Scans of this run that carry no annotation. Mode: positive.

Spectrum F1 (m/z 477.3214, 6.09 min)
LARGE, > 30 %: [477.315]
MEDIUM, 10–30 %: [475.800]
SMALL, ≤ 10 %: [209.185 210.193 329.199 343.216 377.800 397.230 474.343 475.316]

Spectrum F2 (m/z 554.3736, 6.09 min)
LARGE, > 30 %: [554.369]
MEDIUM, 10–30 %: [551.331 552.341]
SMALL, ≤ 10 %: [211.096 270.317 447.730 470.226 519.431 543.854 547.960]

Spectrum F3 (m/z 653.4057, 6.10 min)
LARGE, > 30 %: [571.377 653.396]
MEDIUM, 10–30 %: [235.130 337.232 490.429 605.359 650.448 651.304 651.392 651.435]

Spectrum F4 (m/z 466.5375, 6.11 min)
LARGE, > 30 %: [466.533]
SMALL, ≤ 10 %: [133.085 145.111 242.280 385.228 427.299 431.151 448.418 463.271 464.281]

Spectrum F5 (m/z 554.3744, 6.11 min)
LARGE, > 30 %: [554.369]
MEDIUM, 10–30 %: [551.335 552.344]
SMALL, ≤ 10 %: [167.074 204.091 270.317 275.138 331.149 507.970 516.388]

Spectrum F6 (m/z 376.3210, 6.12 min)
LARGE, > 30 %: [376.316]
SMALL, ≤ 10 %: [203.142 264.186 266.254 295.242 299.054 312.217 332.828 356.263 358.754]

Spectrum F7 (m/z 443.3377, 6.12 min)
LARGE, > 30 %: [217.128 229.087 325.223 363.254 383.291 409.356 423.322 426.370 429.334 441.317]

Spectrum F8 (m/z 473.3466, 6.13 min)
LARGE, > 30 %: [351.228 411.249 471.273 473.344]
MEDIUM, 10–30 %: [291.205 412.253]
SMALL, ≤ 10 %: [133.099 185.132 352.229 411.364]

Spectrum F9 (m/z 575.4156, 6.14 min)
LARGE, > 30 %: [575.410]
MEDIUM, 10–30 %: [149.130 270.309 573.381]
SMALL, ≤ 10 %: [313.277 395.355 413.372 556.352 561.873 572.691]

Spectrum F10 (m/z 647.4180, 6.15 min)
LARGE, > 30 %: [647.413]
MEDIUM, 10–30 %: [203.048 319.222 320.242 355.281 485.360 486.366 644.369 644.478 645.396]

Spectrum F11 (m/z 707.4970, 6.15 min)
LARGE, > 30 %: [707.490]
SMALL, ≤ 10 %: [270.309 291.190 310.243 411.260 497.306 569.363 704.388 705.259 705.473]

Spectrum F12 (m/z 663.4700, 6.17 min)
LARGE, > 30 %: [663.466]
SMALL, ≤ 10 %: [231.088 239.239 345.245 374.305 411.308 497.303 498.327 631.417 661.224]

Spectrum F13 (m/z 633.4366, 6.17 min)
LARGE, > 30 %: [569.363 631.416]
MEDIUM, 10–30 %: [223.117 284.328 313.271 362.915 391.191 516.326 630.250 630.402]

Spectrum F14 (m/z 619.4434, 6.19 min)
LARGE, > 30 %: [619.438]
MEDIUM, 10–30 %: [616.402 617.402]
SMALL, ≤ 10 %: [167.105 270.319 317.050 335.063 352.324 583.388 583.885]

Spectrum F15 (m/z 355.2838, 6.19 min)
LARGE, > 30 %: [355.280]
MEDIUM, 10–30 %: [336.292]
SMALL, ≤ 10 %: [185.084 259.071 313.302 321.237 335.292 337.301 338.373 353.324]

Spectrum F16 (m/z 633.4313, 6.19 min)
LARGE, > 30 %: [284.331 569.363 630.889 631.414]
MEDIUM, 10–30 %: [171.120 226.946 271.090 313.265 570.385 631.491]

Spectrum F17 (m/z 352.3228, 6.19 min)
LARGE, > 30 %: [137.141 151.093 273.191 335.292 336.296 350.269 352.320]
MEDIUM, 10–30 %: [95.090 271.093 337.299]

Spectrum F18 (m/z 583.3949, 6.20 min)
LARGE, > 30 %: [583.388]
SMALL, ≤ 10 %: [128.061 247.234 335.703 383.319 481.372 504.312 580.349 581.385 581.522]

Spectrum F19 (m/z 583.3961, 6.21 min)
LARGE, > 30 %: [583.393]
SMALL, ≤ 10 %: [125.023 273.698 383.333 384.338 399.252 401.343 429.282 581.370 581.418]

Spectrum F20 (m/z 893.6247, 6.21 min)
LARGE, > 30 %: [893.619]
MEDIUM, 10–30 %: [109.099]
SMALL, ≤ 10 %: [126.004 198.130 289.177 381.074 494.565 613.349 639.387 665.381]

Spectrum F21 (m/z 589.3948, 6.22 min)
LARGE, > 30 %: [589.389]
MEDIUM, 10–30 %: [267.318 275.284 521.149 586.372]
SMALL, ≤ 10 %: [123.116 191.053 303.147 385.185 541.844]

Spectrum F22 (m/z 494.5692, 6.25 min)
LARGE, > 30 %: [494.563]
SMALL, ≤ 10 %: [226.948 242.284 270.314 282.315 310.317 324.188 455.312 491.321 492.550]

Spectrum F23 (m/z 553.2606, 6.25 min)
LARGE, > 30 %: [553.255]
MEDIUM, 10–30 %: [155.055 419.176 550.335 550.619 551.350]
SMALL, ≤ 10 %: [195.104 209.080 265.245 489.144]

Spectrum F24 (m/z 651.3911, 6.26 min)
LARGE, > 30 %: [651.385]
MEDIUM, 10–30 %: [648.432 648.927 649.450]
SMALL, ≤ 10 %: [313.274 367.240 537.283 647.425 648.328 649.353]

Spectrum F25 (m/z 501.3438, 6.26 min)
LARGE, > 30 %: [501.337]
MEDIUM, 10–30 %: [226.953 249.021 276.073 455.327 499.309 499.350]
SMALL, ≤ 10 %: [354.251 485.349 498.815]

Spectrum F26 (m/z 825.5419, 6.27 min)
LARGE, > 30 %: [823.528 825.541]
MEDIUM, 10–30 %: [261.180 371.166 411.210 481.250 494.558 553.329 695.396 751.453]

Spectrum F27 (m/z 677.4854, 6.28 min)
LARGE, > 30 %: [677.479]
SMALL, ≤ 10 %: [149.103 286.343 313.276 467.546 538.271 668.971 674.399 675.397 675.425]

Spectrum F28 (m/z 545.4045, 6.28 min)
LARGE, > 30 %: [545.399]
SMALL, ≤ 10 %: [119.088 125.054 158.941 319.174 349.191 505.733 541.846 542.326 543.203]

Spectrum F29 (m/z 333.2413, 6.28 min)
LARGE, > 30 %: [333.237]
MEDIUM, 10–30 %: [331.248]
SMALL, ≤ 10 %: [121.104 125.092 139.114 198.160 222.095 240.270 250.071 321.167]

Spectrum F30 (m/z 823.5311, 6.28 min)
LARGE, > 30 %: [823.527]
MEDIUM, 10–30 %: [201.081 385.172 494.563 568.287 665.369 693.380 695.408 749.456 821.491]

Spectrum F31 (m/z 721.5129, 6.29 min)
LARGE, > 30 %: [721.507]
MEDIUM, 10–30 %: [385.175 467.279 718.383]
SMALL, ≤ 10 %: [335.167 355.268 497.305 685.435 717.462 719.455]

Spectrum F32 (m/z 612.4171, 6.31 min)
LARGE, > 30 %: [612.410]
SMALL, ≤ 10 %: [132.065 141.122 331.240 463.737 545.403 546.422 557.465 609.346 610.384]

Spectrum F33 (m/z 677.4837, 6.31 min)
LARGE, > 30 %: [677.478]
SMALL, ≤ 10 %: [193.114 231.038 313.264 369.299 370.297 423.159 615.398 675.405 675.491]

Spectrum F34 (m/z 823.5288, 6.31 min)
LARGE, > 30 %: [823.527]
MEDIUM, 10–30 %: [313.272 667.408 677.431 693.380 694.394 749.448 750.445 821.398 821.517]

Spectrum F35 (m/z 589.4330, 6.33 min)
LARGE, > 30 %: [589.428]
SMALL, ≤ 10 %: [149.101 204.103 226.948 323.195 575.338 586.864 587.041 587.291 587.458]

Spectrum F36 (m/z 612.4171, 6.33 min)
LARGE, > 30 %: [612.412]
SMALL, ≤ 10 %: [263.125 371.299 386.376 546.398 582.880 609.362 609.420 610.365 610.436]

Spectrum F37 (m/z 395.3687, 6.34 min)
LARGE, > 30 %: [147.116 395.369]
MEDIUM, 10–30 %: [133.098 145.102 159.115 185.134 201.163 241.197 355.130 393.294]

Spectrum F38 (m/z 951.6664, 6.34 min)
LARGE, > 30 %: [951.656]
MEDIUM, 10–30 %: [203.131 263.117 313.273 362.930 396.988 494.568 753.315]
SMALL, ≤ 10 %: [791.327 949.646]

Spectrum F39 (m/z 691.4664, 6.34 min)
LARGE, > 30 %: [691.459]
MEDIUM, 10–30 %: [355.120 357.126 689.378]
SMALL, ≤ 10 %: [219.151 230.999 369.301 497.301 688.368 688.470]

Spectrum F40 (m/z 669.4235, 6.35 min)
LARGE, > 30 %: [585.396 669.420]
MEDIUM, 10–30 %: [413.178 497.310 586.403 667.318]
SMALL, ≤ 10 %: [140.945 414.186 587.396 667.408]

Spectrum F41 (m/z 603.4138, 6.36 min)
LARGE, > 30 %: [157.102 226.016 238.181 251.178 273.183 279.198 290.013 601.324 601.371 601.409]

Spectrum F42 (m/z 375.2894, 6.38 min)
LARGE, > 30 %: [375.287]
SMALL, ≤ 10 %: [117.069 147.115 156.130 277.206 279.202 299.201 320.252 324.705 326.178]

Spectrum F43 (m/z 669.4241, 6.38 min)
LARGE, > 30 %: [667.326 669.418]
MEDIUM, 10–30 %: [230.044 347.248 348.271 413.169 415.172 523.237 585.403 666.332]

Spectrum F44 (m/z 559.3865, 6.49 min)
LARGE, > 30 %: [559.381]
MEDIUM, 10–30 %: [235.131 347.261]
SMALL, ≤ 10 %: [158.961 176.037 289.176 345.167 445.284 538.281 557.371]

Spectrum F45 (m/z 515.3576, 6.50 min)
LARGE, > 30 %: [515.353]
MEDIUM, 10–30 %: [198.150 512.319 513.333 513.665]
SMALL, ≤ 10 %: [381.330 413.130 431.354 481.813 512.825]

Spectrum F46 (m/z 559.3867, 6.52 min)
LARGE, > 30 %: [559.382]
MEDIUM, 10–30 %: [500.365 556.854 557.361]
SMALL, ≤ 10 %: [85.983 121.067 185.116 288.199 401.267 409.329]

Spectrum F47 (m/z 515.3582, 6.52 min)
LARGE, > 30 %: [515.358]
MEDIUM, 10–30 %: [513.363]
SMALL, ≤ 10 %: [165.097 204.191 332.245 485.776 512.336 512.842 513.436 513.666]

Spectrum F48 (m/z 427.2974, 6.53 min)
LARGE, > 30 %: [161.132 209.115 226.950 348.279 383.358 394.253 398.278 424.272]
MEDIUM, 10–30 %: [211.103 411.354]

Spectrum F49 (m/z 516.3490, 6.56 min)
LARGE, > 30 %: [516.343]
SMALL, ≤ 10 %: [157.119 193.063 259.086 293.194 367.038 495.813 514.008 514.324 514.659]

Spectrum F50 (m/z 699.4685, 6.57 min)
LARGE, > 30 %: [699.462]
MEDIUM, 10–30 %: [226.953 369.292 430.905 443.224 497.325 631.424 696.418 697.412 697.468]

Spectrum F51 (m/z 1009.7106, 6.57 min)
LARGE, > 30 %: [1009.696]
MEDIUM, 10–30 %: [685.432]
SMALL, ≤ 10 %: [141.103 305.984 355.229 488.343 577.339 607.413 671.301 1007.485]

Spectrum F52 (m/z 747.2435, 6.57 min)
LARGE, > 30 %: [709.378]
MEDIUM, 10–30 %: [378.318 494.557 657.173 685.176 710.378 714.472 743.337 745.350 745.514]

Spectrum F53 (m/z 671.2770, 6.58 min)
LARGE, > 30 %: [553.369 554.373 669.273 671.273]
MEDIUM, 10–30 %: [589.344]
SMALL, ≤ 10 %: [555.373 634.296 635.294 636.299 669.414]

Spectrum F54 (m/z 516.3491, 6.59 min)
LARGE, > 30 %: [516.346]
SMALL, ≤ 10 %: [148.982 219.086 229.111 259.161 260.116 447.251 479.330 495.824 513.339]

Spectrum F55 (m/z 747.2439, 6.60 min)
LARGE, > 30 %: [709.378]
MEDIUM, 10–30 %: [184.978 355.230 415.280 477.241 675.204 710.386 711.376 744.973 747.246]

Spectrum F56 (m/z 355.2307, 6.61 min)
LARGE, > 30 %: [355.227]
SMALL, ≤ 10 %: [88.914 137.064 227.220 311.232 314.330 325.215 326.209 337.305 353.265]

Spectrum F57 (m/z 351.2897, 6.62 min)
LARGE, > 30 %: [95.086 125.139 239.242 255.229 305.256 311.292 333.273 348.268 349.192 349.268]

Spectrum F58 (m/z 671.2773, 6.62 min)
LARGE, > 30 %: [553.370]
MEDIUM, 10–30 %: [347.088 510.367 554.373 555.378 669.262 669.397 669.430 671.274]
SMALL, ≤ 10 %: [234.085]

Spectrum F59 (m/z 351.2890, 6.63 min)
LARGE, > 30 %: [351.285]
MEDIUM, 10–30 %: [349.271]
SMALL, ≤ 10 %: [126.089 152.990 186.149 223.202 325.371 333.278 334.279 349.184]

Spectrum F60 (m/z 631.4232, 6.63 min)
LARGE, > 30 %: [631.415]
SMALL, ≤ 10 %: [291.188 301.209 373.266 374.277 560.344 561.351 562.365 629.394 629.463]

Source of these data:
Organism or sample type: Cyanobacteria
MS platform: maXis
Preparation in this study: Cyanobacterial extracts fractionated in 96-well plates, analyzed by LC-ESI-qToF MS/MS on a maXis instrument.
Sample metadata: method: LC-ESI-qToF MS/MS, maXis
Study: Cyanobacteria
Repository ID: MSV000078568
